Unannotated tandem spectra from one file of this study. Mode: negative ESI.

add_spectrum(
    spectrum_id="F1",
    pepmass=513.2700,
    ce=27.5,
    data=[(59.012,13),(71.012,7),(85.028,3),(101.023,7),(117.033,4),(119.049,7),(145.028,11),(163.039,4),(305.213,5),(307.228,24),(476.303,5),(477.305,25),(478.316,12),(513.271,100)]
)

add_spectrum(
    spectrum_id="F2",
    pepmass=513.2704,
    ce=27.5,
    data=[(59.012,14),(71.012,6),(73.028,3),(83.013,3),(85.028,5),(96.959,7),(101.023,8),(105.018,14),(305.212,5),(307.228,29),(351.146,2),(469.279,2),(478.318,3),(513.270,100)]
)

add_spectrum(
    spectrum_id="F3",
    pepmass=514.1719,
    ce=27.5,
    data=[(61.987,100)]
)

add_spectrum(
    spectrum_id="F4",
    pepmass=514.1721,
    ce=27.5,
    data=[(61.987,100)]
)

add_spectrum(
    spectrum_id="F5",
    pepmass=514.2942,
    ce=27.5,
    data=[(117.033,11),(118.041,3),(119.049,18),(121.028,4),(145.028,31),(162.031,2),(163.039,10),(476.302,5),(478.317,100),(479.321,3)]
)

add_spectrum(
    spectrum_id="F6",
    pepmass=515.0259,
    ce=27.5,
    data=[(96.959,8),(109.028,85),(153.018,23),(253.014,15),(261.020,7),(277.014,7),(281.009,7),(290.023,9),(306.017,14),(309.004,27),(333.004,24),(360.999,64),(471.036,100),(515.026,60)]
)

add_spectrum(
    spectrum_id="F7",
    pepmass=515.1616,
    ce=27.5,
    data=[(59.012,15),(71.012,12),(73.028,19),(83.049,8),(89.023,21),(93.033,49),(101.023,9),(111.044,22),(119.034,7),(137.023,17),(155.034,12),(173.045,100),(179.055,13),(341.109,75)]
)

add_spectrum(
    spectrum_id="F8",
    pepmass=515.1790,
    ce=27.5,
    data=[(78.958,4),(79.956,2),(96.959,100)]
)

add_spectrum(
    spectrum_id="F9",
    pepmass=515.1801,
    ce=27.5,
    data=[(78.958,3),(96.959,100)]
)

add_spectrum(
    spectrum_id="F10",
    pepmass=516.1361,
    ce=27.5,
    data=[(61.987,100),(453.140,2)]
)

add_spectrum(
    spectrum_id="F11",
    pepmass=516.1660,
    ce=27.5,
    data=[(58.028,8),(74.023,16),(86.023,7),(99.055,20),(128.034,48),(143.045,69),(160.007,17),(179.046,15),(210.088,16),(254.078,23),(272.089,39),(288.066,10),(306.077,100),(516.165,14)]
)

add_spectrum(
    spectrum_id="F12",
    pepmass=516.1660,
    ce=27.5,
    data=[(58.028,6),(74.023,14),(86.023,7),(99.055,16),(128.034,46),(143.045,64),(160.006,15),(179.045,12),(210.088,12),(254.078,21),(272.089,33),(288.065,8),(306.077,100),(516.163,11)]
)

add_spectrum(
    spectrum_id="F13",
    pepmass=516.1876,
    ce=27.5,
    data=[(61.987,100)]
)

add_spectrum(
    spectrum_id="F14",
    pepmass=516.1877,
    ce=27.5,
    data=[(61.987,100)]
)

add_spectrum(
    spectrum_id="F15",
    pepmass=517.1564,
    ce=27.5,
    data=[(59.012,2),(85.028,8),(93.033,2),(127.039,2),(191.055,100),(193.050,2),(221.045,3),(341.086,3)]
)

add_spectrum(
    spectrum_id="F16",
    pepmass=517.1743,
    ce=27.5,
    data=[(59.012,4),(79.956,2),(96.959,100),(375.218,7),(387.187,3),(413.165,2),(431.175,32)]
)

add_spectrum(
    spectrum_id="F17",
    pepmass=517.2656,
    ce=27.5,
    data=[(59.012,11),(71.012,4),(89.023,5),(101.023,6),(137.096,2),(141.091,5),(165.128,6),(169.086,5),(183.102,3),(219.175,7),(253.093,21),(263.165,25),(281.176,100),(517.265,12)]
)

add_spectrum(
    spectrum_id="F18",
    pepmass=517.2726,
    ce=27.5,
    data=[(59.013,100),(250.308,44),(259.081,42)]
)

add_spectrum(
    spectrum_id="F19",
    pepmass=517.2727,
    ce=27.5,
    data=[(59.012,75),(61.987,37),(78.958,73),(101.060,31),(103.912,26),(109.029,33),(152.995,100),(163.033,34),(189.960,26),(228.827,36),(286.947,41),(317.083,32),(445.201,97),(473.195,46)]
)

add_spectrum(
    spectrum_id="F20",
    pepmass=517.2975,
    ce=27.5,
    data=[(83.049,8),(101.023,2),(119.049,2),(127.019,6),(127.057,2),(145.050,2),(301.254,27),(302.256,2),(342.768,1),(345.243,6),(369.245,2),(371.240,27),(455.260,9),(517.298,100)]
)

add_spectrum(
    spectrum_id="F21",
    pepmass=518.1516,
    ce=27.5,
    data=[(59.013,3),(61.987,100),(79.956,2),(96.959,74),(109.029,4)]
)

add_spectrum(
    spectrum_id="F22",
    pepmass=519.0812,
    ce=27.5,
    data=[(59.012,14),(71.012,7),(73.028,3),(85.028,3),(89.023,4),(96.959,100),(101.023,5),(103.039,4),(125.023,5),(149.096,9),(150.100,5),(163.060,4),(307.104,3),(308.107,4)]
)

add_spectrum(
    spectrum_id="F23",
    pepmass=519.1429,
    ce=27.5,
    data=[(127.002,23),(133.065,14),(147.044,19),(149.060,23),(161.060,22),(175.039,19),(177.055,21),(217.123,100),(219.029,26),(221.045,45),(245.118,36),(261.113,17),(483.166,64),(519.146,22)]
)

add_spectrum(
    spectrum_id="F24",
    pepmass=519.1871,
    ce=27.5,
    data=[(58.005,7),(93.033,8),(107.049,6),(119.049,5),(135.044,2),(147.044,4),(149.060,5),(165.055,100),(193.050,8),(209.045,4),(237.040,4)]
)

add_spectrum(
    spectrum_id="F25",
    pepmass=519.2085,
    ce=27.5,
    data=[(59.012,15),(67.017,8),(71.012,9),(87.007,5),(89.023,7),(93.033,47),(101.023,7),(111.044,8),(137.023,5),(155.034,7),(173.045,100),(191.055,19),(345.155,19),(519.209,54)]
)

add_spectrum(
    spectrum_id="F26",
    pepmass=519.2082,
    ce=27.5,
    data=[(59.012,100),(71.012,27),(73.028,39),(83.012,9),(89.023,12),(101.023,36),(113.023,15),(115.039,42),(161.045,8),(209.154,12),(253.144,24),(271.155,13),(415.197,25),(433.207,10)]
)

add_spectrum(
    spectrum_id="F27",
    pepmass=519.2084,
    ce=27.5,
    data=[(59.012,64),(71.012,26),(73.028,6),(85.028,6),(89.023,28),(93.033,9),(101.023,28),(111.044,9),(113.023,7),(119.034,16),(155.034,7),(173.045,29),(345.156,69),(519.209,100)]
)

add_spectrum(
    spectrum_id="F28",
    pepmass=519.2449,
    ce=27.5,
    data=[(59.012,100),(61.987,12),(71.012,13),(71.049,9),(73.028,10),(89.023,8),(96.959,67),(101.023,17),(115.039,60),(193.159,9),(237.150,16),(255.160,12),(399.201,9),(459.221,17)]
)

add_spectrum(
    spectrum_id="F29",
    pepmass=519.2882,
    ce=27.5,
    data=[(59.012,83),(61.987,100),(96.959,38),(109.028,70),(150.124,24),(153.018,52),(398.353,26),(402.984,29),(446.826,27),(447.220,41),(457.106,30),(459.225,39)]
)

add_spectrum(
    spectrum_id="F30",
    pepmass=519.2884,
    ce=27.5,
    data=[(59.012,27),(61.987,100),(73.051,9),(101.023,14),(126.952,11),(153.017,11),(165.859,9),(213.219,12),(236.805,11),(246.047,10),(390.993,15),(445.210,10),(447.217,34),(459.229,14)]
)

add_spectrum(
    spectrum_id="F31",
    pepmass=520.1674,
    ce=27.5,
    data=[(59.012,2),(61.987,100),(71.012,2),(89.023,3),(96.959,2)]
)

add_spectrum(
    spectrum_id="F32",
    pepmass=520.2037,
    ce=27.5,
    data=[(59.012,4),(61.987,100),(71.012,2),(96.959,11)]
)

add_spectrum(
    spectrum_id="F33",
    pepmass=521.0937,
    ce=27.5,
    data=[(59.012,3),(60.992,12),(88.987,100),(285.041,2),(431.098,3)]
)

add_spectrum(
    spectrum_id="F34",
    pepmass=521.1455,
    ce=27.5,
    data=[(61.987,7),(96.959,16),(119.049,12),(121.028,7),(136.015,44),(145.029,11),(151.039,50),(163.039,15),(165.055,6),(179.034,6),(342.111,6),(386.102,10),(401.124,100),(461.240,15)]
)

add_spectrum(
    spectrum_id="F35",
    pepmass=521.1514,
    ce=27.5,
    data=[(85.064,15),(113.059,13),(115.039,35),(131.070,3),(157.049,4),(175.060,100)]
)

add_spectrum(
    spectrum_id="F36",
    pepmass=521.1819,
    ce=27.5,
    data=[(59.012,6),(71.012,5),(96.959,37),(101.023,6),(134.036,44),(137.023,6),(149.060,16),(165.055,4),(178.026,35),(193.050,100),(315.181,6),(461.240,20),(491.171,5),(503.171,17)]
)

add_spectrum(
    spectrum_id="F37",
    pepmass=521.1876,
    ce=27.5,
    data=[(59.012,52),(71.012,53),(73.028,10),(89.023,80),(97.028,10),(99.007,13),(101.023,13),(125.023,39),(149.044,14),(152.047,33),(167.070,20),(191.055,9),(233.066,32),(293.088,100)]
)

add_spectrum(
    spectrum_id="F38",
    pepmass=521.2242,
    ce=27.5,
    data=[(59.012,97),(71.012,28),(73.028,100),(83.012,25),(99.044,8),(101.023,86),(113.023,14),(115.039,8),(131.034,6),(161.045,25),(193.159,26),(237.150,11),(255.160,7),(477.235,68)]
)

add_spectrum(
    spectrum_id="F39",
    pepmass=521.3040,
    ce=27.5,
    data=[(59.012,19),(78.958,18),(123.044,62),(152.995,23),(261.114,18),(310.120,28),(353.178,37),(361.145,24),(373.144,82),(391.156,34),(447.219,28),(459.218,57),(461.242,28),(477.229,100)]
)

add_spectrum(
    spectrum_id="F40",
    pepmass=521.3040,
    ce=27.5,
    data=[(59.012,62),(71.012,32),(96.959,39),(152.995,84),(231.104,28),(259.097,52),(293.082,39),(315.182,40),(337.071,44),(421.129,41),(459.217,35),(461.238,100),(477.231,51),(503.211,37)]
)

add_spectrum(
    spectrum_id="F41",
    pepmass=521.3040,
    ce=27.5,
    data=[(59.012,23),(123.043,13),(147.044,15),(215.108,17),(233.118,66),(259.098,100),(261.113,91),(265.087,13),(275.092,14),(276.101,11),(393.171,15),(459.218,24),(461.241,23),(477.227,80)]
)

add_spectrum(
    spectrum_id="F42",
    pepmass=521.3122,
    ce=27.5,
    data=[(134.036,55),(137.023,6),(149.060,16),(178.026,32),(193.050,100),(521.312,12)]
)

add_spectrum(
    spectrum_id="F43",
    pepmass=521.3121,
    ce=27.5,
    data=[(105.033,10),(133.028,50),(134.036,12),(160.015,22),(161.024,18),(175.039,62),(193.050,4),(271.228,9),(345.208,4),(415.248,11),(429.264,25),(447.276,38),(461.240,6),(521.312,100)]
)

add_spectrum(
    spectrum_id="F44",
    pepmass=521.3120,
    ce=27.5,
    data=[(134.036,50),(137.024,6),(149.060,16),(178.026,31),(193.050,100),(341.212,3),(521.314,11)]
)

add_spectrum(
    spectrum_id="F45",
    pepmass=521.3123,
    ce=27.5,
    data=[(105.033,10),(133.028,42),(134.036,10),(135.044,4),(160.016,24),(161.023,19),(175.039,57),(193.050,5),(271.228,8),(345.206,4),(415.249,11),(429.265,18),(447.276,36),(521.312,100)]
)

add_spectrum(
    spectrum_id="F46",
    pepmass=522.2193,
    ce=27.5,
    data=[(59.012,4),(61.987,100),(71.012,3),(96.959,3),(101.023,2),(461.230,4),(462.233,5),(463.219,2)]
)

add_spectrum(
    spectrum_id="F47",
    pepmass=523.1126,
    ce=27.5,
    data=[(57.033,23),(59.012,17),(71.012,12),(96.959,69),(99.044,27),(101.023,18),(122.036,7),(137.060,6),(161.045,16),(241.002,9),(331.176,7),(379.071,8),(463.219,17),(523.113,100)]
)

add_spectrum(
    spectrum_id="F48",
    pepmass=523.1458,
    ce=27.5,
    data=[(71.012,5),(93.033,27),(109.028,11),(111.044,5),(125.023,5),(137.023,4),(151.003,10),(152.011,7),(153.018,11),(155.034,4),(173.045,100),(331.083,4),(463.219,6),(523.143,6)]
)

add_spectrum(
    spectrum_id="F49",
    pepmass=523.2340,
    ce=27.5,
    data=[(109.028,5),(121.028,4),(124.015,4),(125.023,6),(137.023,31),(138.031,68),(139.039,6),(164.011,10),(165.018,100),(170.021,8),(179.034,12),(304.059,21),(383.187,6),(523.233,44)]
)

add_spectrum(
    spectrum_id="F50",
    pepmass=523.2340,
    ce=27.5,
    data=[(109.028,5),(121.028,4),(124.015,4),(125.023,6),(137.023,31),(138.031,68),(139.039,6),(164.011,10),(165.018,100),(170.021,8),(179.034,12),(304.059,21),(383.187,6),(523.233,44)]
)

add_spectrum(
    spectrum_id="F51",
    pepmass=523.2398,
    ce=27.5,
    data=[(59.012,37),(71.012,33),(73.028,11),(89.023,41),(99.007,9),(101.023,28),(113.023,11),(149.044,16),(161.044,9),(317.139,8),(331.176,19),(349.186,12),(361.166,24),(463.219,100)]
)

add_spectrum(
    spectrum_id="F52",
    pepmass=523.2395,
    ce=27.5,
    data=[(59.012,38),(71.012,28),(73.028,12),(85.028,8),(89.023,46),(99.007,13),(101.023,29),(113.023,11),(119.034,9),(131.034,7),(149.044,21),(191.055,8),(317.103,10),(463.219,100)]
)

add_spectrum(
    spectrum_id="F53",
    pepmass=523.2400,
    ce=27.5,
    data=[(59.012,21),(71.012,21),(73.028,8),(85.028,7),(89.023,25),(99.007,9),(101.023,20),(113.023,9),(119.034,7),(149.044,5),(161.045,5),(165.055,6),(331.177,10),(463.219,100)]
)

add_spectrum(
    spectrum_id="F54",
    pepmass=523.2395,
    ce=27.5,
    data=[(59.012,14),(71.012,21),(73.028,9),(85.028,9),(89.023,12),(96.959,19),(101.023,22),(113.023,11),(161.044,10),(238.108,16),(241.002,8),(331.176,15),(463.219,100),(464.224,5)]
)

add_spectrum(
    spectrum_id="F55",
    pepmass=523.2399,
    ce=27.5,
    data=[(59.012,33),(71.012,22),(73.028,8),(85.028,6),(89.023,38),(96.959,7),(99.007,9),(101.023,15),(113.023,9),(119.034,6),(125.023,5),(149.045,14),(331.177,9),(463.219,100)]
)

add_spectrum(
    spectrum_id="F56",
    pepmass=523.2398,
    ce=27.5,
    data=[(59.012,22),(61.987,100),(71.012,37),(73.028,13),(89.023,34),(96.959,30),(99.007,10),(101.023,18),(113.023,12),(125.023,14),(169.122,14),(233.066,10),(293.088,15),(463.219,96)]
)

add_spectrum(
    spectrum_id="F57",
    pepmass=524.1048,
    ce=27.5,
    data=[(61.987,100),(243.030,6),(271.025,7),(285.040,3),(299.020,2),(300.027,2),(314.044,11),(315.051,5),(461.110,21)]
)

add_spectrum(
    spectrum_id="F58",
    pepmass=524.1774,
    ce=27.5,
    data=[(88.039,32),(109.028,7),(125.023,62),(137.023,18),(139.039,12),(146.081,15),(164.011,5),(165.018,13),(167.034,16),(179.034,12),(218.103,43),(219.066,10),(221.045,7),(305.067,100)]
)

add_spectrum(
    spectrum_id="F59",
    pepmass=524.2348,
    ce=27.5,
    data=[(59.012,3),(61.987,100),(71.012,2),(101.023,2),(463.245,5),(464.247,5)]
)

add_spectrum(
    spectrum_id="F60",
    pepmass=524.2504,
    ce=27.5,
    data=[(57.033,3),(59.012,8),(71.012,6),(72.008,9),(73.028,2),(85.028,3),(96.959,15),(101.023,5),(113.023,3),(147.044,37),(161.044,2),(164.071,100),(464.222,5),(524.250,93)]
)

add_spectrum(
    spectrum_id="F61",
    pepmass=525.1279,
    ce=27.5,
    data=[(59.012,2),(71.012,2),(89.023,2),(96.959,100),(465.233,6)]
)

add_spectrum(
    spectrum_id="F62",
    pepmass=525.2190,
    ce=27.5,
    data=[(57.033,50),(59.012,71),(71.012,19),(96.959,30),(99.044,62),(101.023,33),(125.023,30),(249.134,22),(271.025,40),(300.028,72),(301.035,32),(381.177,100),(423.188,19),(463.089,85)]
)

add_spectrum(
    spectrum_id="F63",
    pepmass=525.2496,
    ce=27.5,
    data=[(61.987,23),(81.033,16),(99.080,22),(109.028,18),(121.028,19),(125.023,16),(135.044,15),(151.003,55),(221.118,25),(293.014,26),(363.161,14),(451.249,23),(463.250,100),(525.250,53)]
)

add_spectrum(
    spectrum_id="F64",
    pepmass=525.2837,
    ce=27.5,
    data=[(55.017,41),(59.012,81),(80.106,49),(85.929,51),(126.897,54),(214.911,57),(217.123,100),(245.118,96),(270.930,65),(318.790,70),(339.653,74),(497.312,70)]
)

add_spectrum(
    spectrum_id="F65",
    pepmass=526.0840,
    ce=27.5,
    data=[(57.033,7),(59.012,10),(61.987,7),(96.959,4),(99.044,8),(151.003,10),(243.030,8),(255.030,21),(271.025,49),(300.028,88),(301.035,39),(381.177,12),(382.181,5),(463.089,100)]
)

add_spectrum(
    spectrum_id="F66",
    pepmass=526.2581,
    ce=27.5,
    data=[(59.012,5),(61.987,10),(117.033,22),(119.049,44),(121.028,10),(145.028,92),(163.039,31),(431.244,25),(443.243,23),(455.244,17),(460.271,43),(472.271,20),(490.281,100),(491.284,5)]
)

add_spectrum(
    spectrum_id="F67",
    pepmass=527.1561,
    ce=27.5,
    data=[(96.959,6),(255.067,5),(257.082,8),(267.066,7),(283.061,13),(295.061,10),(296.069,8),(297.077,7),(299.092,5),(311.093,18),(329.104,13),(341.104,7),(359.114,11),(483.166,100)]
)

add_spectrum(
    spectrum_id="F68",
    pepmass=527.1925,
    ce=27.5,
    data=[(97.064,5),(107.049,9),(133.065,25),(144.057,5),(149.060,4),(161.060,40),(177.055,4),(179.034,4),(205.050,17),(217.123,100),(261.113,11),(299.130,4),(423.182,4),(467.170,4)]
)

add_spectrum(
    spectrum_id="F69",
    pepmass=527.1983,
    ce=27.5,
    data=[(57.033,32),(59.012,47),(71.012,29),(73.028,12),(85.028,14),(96.959,26),(99.044,50),(101.023,33),(113.023,16),(125.023,37),(161.044,23),(251.114,51),(365.145,25),(383.156,100)]
)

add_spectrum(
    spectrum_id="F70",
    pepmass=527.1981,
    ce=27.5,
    data=[(57.033,36),(59.012,52),(71.012,25),(85.028,20),(99.044,46),(101.023,35),(125.023,38),(161.044,23),(191.055,67),(251.113,53),(365.146,25),(383.156,100),(425.167,19),(527.199,18)]
)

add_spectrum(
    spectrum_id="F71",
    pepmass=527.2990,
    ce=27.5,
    data=[(59.012,13),(128.034,15),(164.835,14),(210.943,15),(233.914,13),(254.933,18),(255.233,12),(305.249,16),(319.265,12),(361.239,14),(451.132,50),(452.125,20),(453.128,100),(527.301,17)]
)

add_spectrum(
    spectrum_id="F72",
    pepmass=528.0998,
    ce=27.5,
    data=[(61.987,100),(125.023,8),(151.003,2),(275.056,2),(285.041,5),(303.051,19),(465.104,3)]
)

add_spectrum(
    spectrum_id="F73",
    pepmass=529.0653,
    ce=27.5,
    data=[(96.959,100),(431.099,3)]
)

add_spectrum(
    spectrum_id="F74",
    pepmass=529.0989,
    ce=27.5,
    data=[(82.953,6),(96.959,100),(125.023,38),(137.023,15),(139.039,12),(165.018,20),(167.034,13),(183.029,6),(195.029,8),(211.024,29),(223.024,10),(305.067,19),(317.067,9),(529.098,34)]
)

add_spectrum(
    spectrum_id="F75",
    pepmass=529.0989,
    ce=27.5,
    data=[(82.953,6),(96.959,100),(125.023,38),(137.023,15),(139.039,12),(165.018,20),(167.034,13),(183.029,6),(195.029,8),(211.024,29),(223.024,10),(305.067,19),(317.067,9),(529.098,34)]
)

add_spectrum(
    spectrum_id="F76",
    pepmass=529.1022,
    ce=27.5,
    data=[(61.987,3),(71.012,2),(93.033,83),(96.959,7),(125.023,2),(137.023,100),(177.018,2),(229.017,3),(391.070,2),(529.102,46)]
)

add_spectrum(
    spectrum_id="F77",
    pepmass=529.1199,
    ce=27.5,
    data=[(60.992,12),(88.987,100),(125.023,5),(383.135,5)]
)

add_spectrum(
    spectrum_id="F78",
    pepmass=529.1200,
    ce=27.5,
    data=[(60.992,12),(88.987,100),(383.134,3),(439.126,2)]
)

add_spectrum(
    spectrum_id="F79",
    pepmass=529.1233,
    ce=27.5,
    data=[(96.959,100)]
)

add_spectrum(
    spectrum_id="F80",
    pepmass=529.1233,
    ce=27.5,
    data=[(78.958,2),(79.956,2),(96.959,100)]
)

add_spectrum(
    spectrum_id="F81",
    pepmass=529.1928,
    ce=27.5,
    data=[(59.012,100),(71.012,35),(73.028,52),(83.012,12),(85.028,10),(89.023,23),(96.959,24),(101.023,44),(113.023,33),(119.034,11),(149.044,8),(161.045,15),(179.055,9),(425.182,12)]
)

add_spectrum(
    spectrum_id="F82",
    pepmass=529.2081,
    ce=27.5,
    data=[(78.958,34),(96.968,5),(133.065,4),(144.057,4),(161.060,14),(163.076,4),(199.112,4),(207.066,19),(217.123,100),(241.011,7),(245.119,3),(261.113,19),(349.216,8),(425.198,3)]
)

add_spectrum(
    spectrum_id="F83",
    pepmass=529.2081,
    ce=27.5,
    data=[(78.958,34),(96.968,5),(133.065,4),(144.057,4),(161.060,14),(163.076,4),(199.112,4),(207.066,19),(217.123,100),(241.011,7),(245.119,3),(261.113,19),(349.216,8),(425.198,3)]
)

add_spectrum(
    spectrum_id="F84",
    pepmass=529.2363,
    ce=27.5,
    data=[(59.012,100),(61.987,12),(78.958,25),(96.959,31),(152.995,15),(221.088,11),(238.067,14),(244.111,35),(245.119,57),(299.038,14),(313.799,16),(493.260,47)]
)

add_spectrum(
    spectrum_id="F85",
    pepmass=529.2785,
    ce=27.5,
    data=[(61.987,4),(78.958,16),(132.020,3),(133.028,12),(160.016,16),(161.023,7),(175.039,15),(179.034,4),(193.084,4),(241.011,3),(319.155,15),(349.214,4),(514.255,22),(529.278,100)]
)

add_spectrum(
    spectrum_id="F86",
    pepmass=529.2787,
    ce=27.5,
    data=[(59.013,28),(61.987,53),(71.013,25),(72.992,23),(80.916,28),(88.986,68),(96.959,100),(105.018,31),(109.029,21),(121.029,42),(329.033,21),(447.227,48),(491.119,22),(529.274,63)]
)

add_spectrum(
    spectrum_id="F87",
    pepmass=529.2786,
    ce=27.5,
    data=[(78.958,14),(132.020,3),(133.028,13),(134.036,4),(135.044,3),(160.016,16),(161.023,6),(175.039,12),(179.034,6),(193.084,5),(319.156,16),(349.214,6),(514.255,24),(529.278,100)]
)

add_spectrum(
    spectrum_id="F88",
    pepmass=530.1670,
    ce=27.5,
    data=[(61.987,100)]
)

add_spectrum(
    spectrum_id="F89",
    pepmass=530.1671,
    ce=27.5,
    data=[(61.987,100)]
)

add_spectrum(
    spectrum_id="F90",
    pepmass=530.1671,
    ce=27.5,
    data=[(61.987,100)]
)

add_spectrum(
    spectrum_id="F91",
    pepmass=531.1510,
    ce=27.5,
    data=[(67.017,5),(71.012,4),(93.033,26),(111.044,5),(133.028,14),(134.036,3),(135.044,4),(137.023,5),(155.034,4),(173.045,100),(177.019,10),(191.055,3),(357.099,3),(531.148,3)]
)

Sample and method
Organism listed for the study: Ginkgo biloba
Acquired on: Q Exactive
Title: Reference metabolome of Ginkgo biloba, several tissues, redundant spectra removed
